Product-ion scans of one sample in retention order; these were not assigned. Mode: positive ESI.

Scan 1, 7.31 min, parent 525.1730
mz,intensity
180.1149,155
207.0778,148
229.0385,191
229.0495,345
247.0684,547
261.0872,999
279.1303,150
287.1017,387
301.1185,493
355.0825,150
379.2206,232
422.2528,147
435.0991,158
476.3654,367

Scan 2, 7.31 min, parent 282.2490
mz,intensity
83.0861,166
91.0547,221
97.0684,162
112.1150,999
121.0578,186
134.0968,150
135.1077,162
149.0286,186
193.0806,133
223.1790,174
224.0469,239
239.1628,150
241.1270,154
253.1861,170

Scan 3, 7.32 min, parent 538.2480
mz,intensity
100.1194,31
189.0520,33
207.0674,191
256.1488,36
256.1618,33
256.2823,31
265.1074,999
266.1092,93
301.1123,34
521.2689,32

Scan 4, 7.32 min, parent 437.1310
mz,intensity
153.1361,649
163.1231,999
197.0422,999
201.1077,320
223.2100,639
266.1691,389
279.1342,399
292.2214,500
312.2387,520
341.1665,560
356.1431,340
368.3954,590
377.1926,379
379.1775,429

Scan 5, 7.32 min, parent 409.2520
mz,intensity
59.0523,67
100.1151,82
101.0613,999
207.0660,74
223.1172,79
317.2325,95
322.1854,77
327.0892,101
335.2616,126
349.2916,85
369.1058,75
369.1688,99
378.1452,74
409.2537,377

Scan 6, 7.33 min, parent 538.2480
mz,intensity
149.0244,41
189.0567,44
207.0649,148
256.1570,69
261.0870,61
265.1072,999
266.1149,122

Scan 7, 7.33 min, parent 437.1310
mz,intensity
117.0753,654
193.0523,411
195.0998,335
197.0379,839
197.0511,999
215.1158,562
248.1341,377
278.9234,319
317.1018,319
360.1732,411
375.2488,327
396.1590,386
397.1989,453
400.7018,344

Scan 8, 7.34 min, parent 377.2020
mz,intensity
91.0562,367
105.0676,376
111.0484,470
121.1066,752
125.0106,453
127.0369,803
175.9909,479
249.1048,444
260.1383,393
290.1558,999
316.1423,384
334.2273,367
337.1623,367
360.2171,410

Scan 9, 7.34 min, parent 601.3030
mz,intensity
99.0495,749
222.1196,486
227.1272,500
229.2112,578
359.2240,618
395.1984,657
428.2496,867
455.2216,539
462.1488,697
474.2718,815
487.2412,618
561.1326,920
572.8157,999
573.7916,565

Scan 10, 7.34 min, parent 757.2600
mz,intensity
207.0748,22
229.0715,32
327.0709,23
409.2171,20
448.1491,21
546.7776,53
592.7295,27
599.2205,26
645.4258,25
663.3584,20
681.3286,19
685.2225,20
739.4218,20
757.2634,999

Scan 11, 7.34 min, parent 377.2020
mz,intensity
111.0400,406
127.0371,715
150.0347,359
155.0868,397
161.0653,369
167.1185,340
199.0763,444
231.1664,331
250.1747,321
274.1997,321
277.0885,340
290.1518,999
295.1742,340
296.2286,406

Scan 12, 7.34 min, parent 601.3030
mz,intensity
207.0655,659
353.1393,617
384.1096,631
394.1295,589
407.2071,827
412.1963,617
437.2131,575
459.2766,617
506.1762,631
509.2054,617
561.2952,575
572.2973,999
583.6604,645
592.3147,687

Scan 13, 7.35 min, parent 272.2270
mz,intensity
58.0623,167
58.0667,213
58.0713,60
85.1031,76
94.9791,83
104.0704,968
105.0737,69
133.0870,127
146.0212,62
167.0866,60
174.0205,999
243.1672,76
255.1708,204
255.2567,118

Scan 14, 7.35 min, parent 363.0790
mz,intensity
121.0324,63
149.0236,999
150.0308,46
181.0978,62
189.0577,228
207.0667,130
285.1611,59
322.1391,72
323.1334,94
323.1502,65

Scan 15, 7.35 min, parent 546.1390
mz,intensity
149.0279,274
157.0519,271
207.0667,999
208.0740,81
305.0685,107
355.0746,138
355.0894,79
356.0866,44
363.1094,279
364.1169,73
413.1289,220
414.1288,70
475.1064,48
511.1316,56

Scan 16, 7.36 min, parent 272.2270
mz,intensity
58.0635,122
104.0687,299
104.0756,578
105.0671,125
123.0111,217
131.0879,132
144.0939,152
146.0257,88
171.0885,135
173.9857,105
174.0200,999
187.1383,176
200.1117,135
215.1729,98

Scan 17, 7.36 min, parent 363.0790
mz,intensity
121.0234,31
121.0353,35
149.0249,999
181.0955,49
189.0555,206
207.0644,139
207.0742,54
208.0740,61
230.1180,30
235.1511,31
321.1308,37
322.1395,199
323.1365,329

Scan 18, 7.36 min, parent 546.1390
mz,intensity
99.0084,61
149.0206,230
149.0310,171
157.0511,266
207.0658,999
297.0339,68
305.0643,58
355.0781,128
363.1085,207
363.1235,47
364.1093,40
413.1281,472
414.1436,42
475.1242,51

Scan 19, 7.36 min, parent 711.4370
mz,intensity
265.0894,536
300.0246,777
309.1633,999
360.2605,500
371.1393,703
441.2491,610
556.8474,629
582.0695,740
583.3063,536
593.0408,870
632.2925,574
655.2843,536
662.8542,592
704.2561,610

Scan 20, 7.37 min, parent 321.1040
mz,intensity
129.0658,166
166.0686,258
166.9788,112
181.0999,218
183.1162,301
185.0983,150
187.0901,166
192.8614,112
203.0819,170
205.0930,158
229.1248,116
261.1613,139
285.1579,999
285.1757,355

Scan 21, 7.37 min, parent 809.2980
mz,intensity
321.1346,999
322.1283,44
322.1412,33
511.1561,612
511.1902,37
512.1440,32
512.1697,118

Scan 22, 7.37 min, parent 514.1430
mz,intensity
101.0609,419
207.0573,464
207.0668,478
209.0714,663
265.1135,999
267.1216,371
268.1085,392
268.1194,801
309.1488,476
341.1732,590
367.1250,414
367.9994,447
434.2957,390
444.1581,381

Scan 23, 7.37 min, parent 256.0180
mz,intensity
84.9628,251
100.1155,201
102.0276,259
184.1143,345
185.1150,511
199.1331,625
208.1216,259
213.1514,444
215.1502,266
222.1291,331
223.1308,316
238.1615,999
238.1741,194
239.1646,611

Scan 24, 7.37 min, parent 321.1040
mz,intensity
104.9862,211
139.0729,154
181.0963,166
194.1196,348
205.0979,259
218.1104,268
224.1812,188
235.1385,166
259.1458,171
263.1738,171
271.0989,206
279.1506,263
285.1586,999
289.1111,160

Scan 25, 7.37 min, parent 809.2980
mz,intensity
321.1351,999
322.1313,83
322.1457,44
323.1340,37
511.1592,954
512.1652,186
698.6924,46

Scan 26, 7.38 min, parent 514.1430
mz,intensity
149.0218,414
207.0645,744
247.0709,531
266.1136,776
268.1149,807
283.0835,563
341.0613,446
344.1793,489
363.1859,404
394.1060,648
405.1523,457
413.2037,457
471.1907,999
478.3208,967

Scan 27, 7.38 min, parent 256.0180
mz,intensity
99.1050,151
119.0898,161
128.0624,198
137.0938,151
140.0788,187
143.0768,229
145.0788,219
154.0742,146
160.0371,156
172.1197,219
189.0143,344
196.1142,135
238.1636,999
242.1067,239

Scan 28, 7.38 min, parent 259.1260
mz,intensity
79.0544,104
81.0726,434
83.0863,126
86.1033,38
98.0959,999
99.0995,43
99.1078,66
100.1092,64
134.0724,537
135.0731,43
141.1059,42
159.0758,52
177.0831,205
178.0797,53

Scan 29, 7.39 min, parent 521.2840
mz,intensity
145.0843,315
193.0492,293
229.0565,300
233.1096,323
290.2238,999
306.9162,270
363.2194,270
403.0983,353
439.0961,315
439.2880,248
441.3196,406
481.1820,353
503.2953,315
512.2942,300

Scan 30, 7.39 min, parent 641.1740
mz,intensity
99.0504,78
149.0221,44
207.0683,156
229.0439,122
229.0531,125
229.0747,56
377.2287,42
435.1039,132
435.1240,45
479.1587,51
544.7403,79
559.1174,54
564.1893,71
641.1823,999

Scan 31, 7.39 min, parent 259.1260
mz,intensity
79.0564,64
81.0706,405
81.0813,57
83.0873,59
98.0967,999
100.1138,243
100.1192,63
134.0744,867
135.0778,63
135.0836,38
143.1168,45
177.0743,81
177.0831,211
223.1794,52

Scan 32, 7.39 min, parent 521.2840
mz,intensity
109.0366,375
195.0824,533
207.0643,392
209.0734,217
221.0806,211
221.1587,287
224.2082,228
229.0451,269
254.0196,328
334.1872,521
337.1661,211
383.2208,234
475.3484,211
521.2834,999

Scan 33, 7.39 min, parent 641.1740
mz,intensity
149.0229,446
187.1241,351
207.0638,345
229.0450,999
229.0535,545
356.1882,335
395.2473,295
418.1740,295
433.1102,319
436.1068,319
480.1173,311
493.7450,526
559.1121,414
566.2026,375

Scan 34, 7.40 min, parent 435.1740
mz,intensity
121.0324,35
149.0238,999
150.0276,64
153.0941,30
189.0555,37
189.0622,36
207.0656,757
208.0668,46
211.1359,134

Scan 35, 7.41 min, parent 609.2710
mz,intensity
171.1093,762
215.0943,433
229.0497,958
230.0732,680
317.3309,659
344.1994,360
403.1054,700
421.4750,464
423.2081,371
433.0327,412
450.2314,474
511.1994,474
513.2731,999
563.0851,340

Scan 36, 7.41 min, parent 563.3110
mz,intensity
112.0489,292
121.0315,173
149.0237,999
207.0667,949
257.0873,178
265.1087,853
291.0371,205
321.1042,246
364.1553,173
397.2028,844
413.1372,297
445.1888,292
527.2858,328
533.2614,228

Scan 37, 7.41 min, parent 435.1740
mz,intensity
125.0988,35
149.0232,999
150.0276,57
207.0657,931
208.0690,71
211.1308,51
211.1399,118

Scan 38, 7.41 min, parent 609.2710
mz,intensity
209.0735,121
216.1456,142
229.0538,484
255.0803,130
269.0486,124
381.1272,263
382.1143,182
403.1041,126
419.0679,278
435.1124,160
481.3845,130
492.1601,118
592.3310,278
609.2717,999

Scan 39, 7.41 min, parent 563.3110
mz,intensity
149.0240,889
207.0578,241
207.0669,999
265.1068,708
265.1247,193
297.1505,442
323.1421,215
365.1382,193
378.0634,232
431.2497,193
469.1008,221
503.2712,215
523.2276,238
546.3353,397

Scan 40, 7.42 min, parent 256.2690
mz,intensity
81.0705,431
109.1095,137
129.0675,225
131.0953,233
144.1792,999
155.0726,153
157.0993,263
171.1082,145
174.0522,145
179.0843,160
186.1223,221
196.1264,177
199.1328,145
199.1534,141

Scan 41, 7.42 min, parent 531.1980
mz,intensity
189.0551,212
194.1216,172
207.0731,390
215.1125,101
249.1118,138
265.1089,999
266.1148,111
290.1066,188
369.1879,109
449.0524,125
449.1365,130
450.2267,117
491.1623,109
491.2983,122

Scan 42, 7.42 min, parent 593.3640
mz,intensity
207.0607,561
207.0717,503
229.0503,452
265.1177,438
279.1511,999
319.1689,616
323.1740,971
349.1324,849
451.3571,493
455.2016,452
456.2322,739
571.8378,452
576.2316,725
591.2737,520

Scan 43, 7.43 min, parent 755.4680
mz,intensity
154.0803,20
207.0630,23
211.1380,20
235.1361,20
247.1396,21
265.1021,23
377.9998,36
445.2557,23
461.1908,21
633.3586,23
670.2968,34
674.2903,30
675.0433,20
755.4777,999

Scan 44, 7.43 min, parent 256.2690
mz,intensity
129.0737,440
131.0782,591
144.1710,607
182.0969,330
185.1208,999
199.1316,284
199.1489,488
213.1494,371
213.1580,692
214.1574,577
227.1675,363
229.1153,289
238.0803,296
238.1594,261

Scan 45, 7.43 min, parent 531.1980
mz,intensity
149.0297,180
207.0665,569
265.1081,999
265.1201,226
307.1606,177
331.1759,196
359.0204,233
373.2400,169
391.0617,161
403.2578,188
417.0730,165
446.1953,207
452.3165,154
513.3279,169

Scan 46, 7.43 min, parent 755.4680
mz,intensity
277.0956,30
311.2539,24
413.1736,35
421.1833,27
501.9759,27
514.9874,28
565.1666,25
576.0341,26
590.3707,51
658.2252,27
681.3693,28
697.0804,34
709.8766,31
755.4753,999

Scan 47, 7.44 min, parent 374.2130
mz,intensity
100.1120,58
126.1323,52
151.1101,45
183.1320,52
211.0836,47
232.1391,265
249.1582,999
250.1429,200
275.1163,108
275.1367,956
276.1400,119
333.1640,46
333.1818,63
356.2042,65

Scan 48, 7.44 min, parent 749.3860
mz,intensity
89.0601,19
207.0661,23
337.1378,27
355.1484,17
430.1980,18
436.1670,16
438.6882,16
454.1047,17
479.2279,18
537.3773,17
657.2103,19
665.1851,16
736.0328,20
749.3961,999

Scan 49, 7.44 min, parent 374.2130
mz,intensity
99.0507,142
124.0455,81
232.1293,73
232.1395,63
233.1405,93
236.1503,69
249.1584,999
249.1712,197
250.1385,170
275.1407,495
276.1439,128
293.1435,67
333.1606,97
333.1809,140

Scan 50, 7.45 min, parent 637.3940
mz,intensity
149.0238,581
184.0833,408
263.2099,479
265.1013,377
332.6728,337
393.2833,418
395.1464,999
437.1360,337
525.2466,438
565.3486,337
566.3322,367
603.2950,337
619.6808,540
634.3807,367

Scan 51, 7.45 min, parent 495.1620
mz,intensity
191.1321,400
207.0612,400
209.0940,999
213.0715,508
213.0836,436
271.1128,418
349.1091,409
350.1240,692
366.7854,508
379.1007,990
396.1407,381
415.2996,917
417.1382,372
478.2714,463

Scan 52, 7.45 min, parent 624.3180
mz,intensity
145.1098,345
171.0457,324
207.0654,324
229.0471,359
265.1009,342
299.1162,570
347.1887,366
363.2192,584
421.1527,696
437.2249,999
477.3156,563
511.3166,373
545.7719,324
606.3534,359

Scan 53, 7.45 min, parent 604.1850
mz,intensity
116.1023,40
124.0097,49
149.0225,151
189.0552,45
207.0677,901
208.0708,62
248.2027,38
265.1104,999
266.1104,167
387.7265,51
542.3575,94
575.2966,39
585.9225,65
596.8339,56

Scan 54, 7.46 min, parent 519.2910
mz,intensity
117.0623,364
157.0531,364
159.1179,299
207.0663,999
209.0781,411
229.0739,560
294.1064,317
321.1680,420
341.1298,308
397.1018,308
439.1319,327
447.3020,336
454.3661,327
505.1033,514

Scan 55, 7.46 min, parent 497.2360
mz,intensity
101.0619,318
155.0777,318
173.1362,389
207.0585,367
208.0839,389
214.0853,310
265.1088,460
269.0380,365
273.1056,999
273.1170,392
323.1524,310
358.2552,437
409.1910,698
452.1950,349

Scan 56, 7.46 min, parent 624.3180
mz,intensity
72.0804,555
163.0824,513
196.0660,541
225.1614,708
229.0457,546
386.1432,721
413.1168,694
436.2373,611
436.3151,847
490.7681,777
580.2823,541
589.2497,666
606.3409,999
607.2471,777

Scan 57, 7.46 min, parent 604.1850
mz,intensity
149.0279,137
207.0680,594
227.1523,38
265.1094,999
266.1004,50
266.1132,111
355.0824,39
461.1935,38
463.2197,45
478.2918,72
550.3997,43
565.1266,44
569.1589,33

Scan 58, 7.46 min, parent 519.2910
mz,intensity
149.0213,733
152.1121,366
158.0634,433
163.0684,433
229.0648,888
229.0801,713
265.1097,710
333.1339,477
363.2488,400
397.0952,788
405.2281,699
459.2936,433
479.2057,999
484.2979,477

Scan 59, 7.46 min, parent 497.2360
mz,intensity
117.0893,266
149.0195,286
207.0639,386
265.1085,300
266.1234,360
269.0397,400
351.1192,999
355.2176,254
372.2800,413
379.1368,373
416.1824,273
438.2901,260
480.2080,600
480.2447,273

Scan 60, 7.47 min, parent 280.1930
mz,intensity
85.0319,90
95.0863,899
100.1230,122
105.0704,93
107.0920,81
109.0984,76
109.1078,97
111.0820,183
121.1044,116
121.1198,106
124.0898,136
201.0402,97
201.0480,144
202.0524,999

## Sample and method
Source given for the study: cover crops
Preparation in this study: Root exudates analyzed by UPLC coupled to Xevo G2-XS Q-TOF mass spectrometer in fast DDA mode.
Study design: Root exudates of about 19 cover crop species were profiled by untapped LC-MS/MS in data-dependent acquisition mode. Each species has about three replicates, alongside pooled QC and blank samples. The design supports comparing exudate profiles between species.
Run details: material: root exudate
Project: CoverCrop RootExudates LCMS/MS DDA
MassIVE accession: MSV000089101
